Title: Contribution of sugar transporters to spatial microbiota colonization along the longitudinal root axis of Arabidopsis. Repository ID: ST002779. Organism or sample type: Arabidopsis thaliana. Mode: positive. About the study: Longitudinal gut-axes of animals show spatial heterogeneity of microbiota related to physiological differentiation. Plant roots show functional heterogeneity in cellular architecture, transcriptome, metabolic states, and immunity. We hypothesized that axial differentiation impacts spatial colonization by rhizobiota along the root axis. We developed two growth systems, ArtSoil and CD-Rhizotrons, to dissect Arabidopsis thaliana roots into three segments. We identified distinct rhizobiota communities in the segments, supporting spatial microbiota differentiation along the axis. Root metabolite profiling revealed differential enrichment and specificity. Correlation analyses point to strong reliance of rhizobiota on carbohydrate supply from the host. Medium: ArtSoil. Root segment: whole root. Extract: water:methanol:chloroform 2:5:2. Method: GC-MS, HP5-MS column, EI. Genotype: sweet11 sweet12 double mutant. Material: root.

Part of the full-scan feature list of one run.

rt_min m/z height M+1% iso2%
17.12 183.1 3.7e4 19 10
17.12 128.1 3.2e4 - -
17.12 414.2 2.5e5 36 17
17.20 333.1 4.5e4 - -
17.29 355.1 4.4e4 33 23
17.29 221.1 3.3e4 24 14
17.29 429.1 4.3e4 42 29
17.29 281.0 2.6e4 30 19
17.38 218.1 4.7e4 22 10
17.83 315.1 2.9e4 27 14
17.83 299.1 3.0e4 25 16
17.91 73.1 7.9e4 9 -
17.91 217.1 2.6e4 - -
17.91 315.1 2.5e4 28 16
17.92 299.1 7.6e4 27 15
17.92 387.1 6.0e4 35 24
18.24 221.1 5.4e4 25 16
18.24 281.0 5.4e4 28 20
18.24 355.1 5.3e4 37 24
18.24 207.0 3.0e4 21 13
18.24 73.1 7.5e4 9 -
18.24 429.1 4.9e4 44 30
18.24 503.1 2.4e4 49 -
18.25 217.1 2.7e4 - -
18.56 318.1 3.4e4 31 17
19.01 204.1 5.8e4 22 11
19.10 361.2 3.9e4 32 16
19.10 217.1 3.0e4 - -
19.13 355.1 1.1e5 35 23
19.13 73.1 7.2e4 11 -
19.13 207.0 4.0e4 22 13
19.13 221.1 7.5e4 24 13
19.13 281.0 6.7e4 30 18
19.13 429.1 5.1e4 45 30
19.51 186.1 7.6e4 16 6
19.51 218.1 2.6e4 - -
19.96 103.1 2.4e5 10 5
19.96 129.1 2.2e5 15 22
19.96 230.1 8.8e4 - -
19.96 117.0 5.5e4 11 12
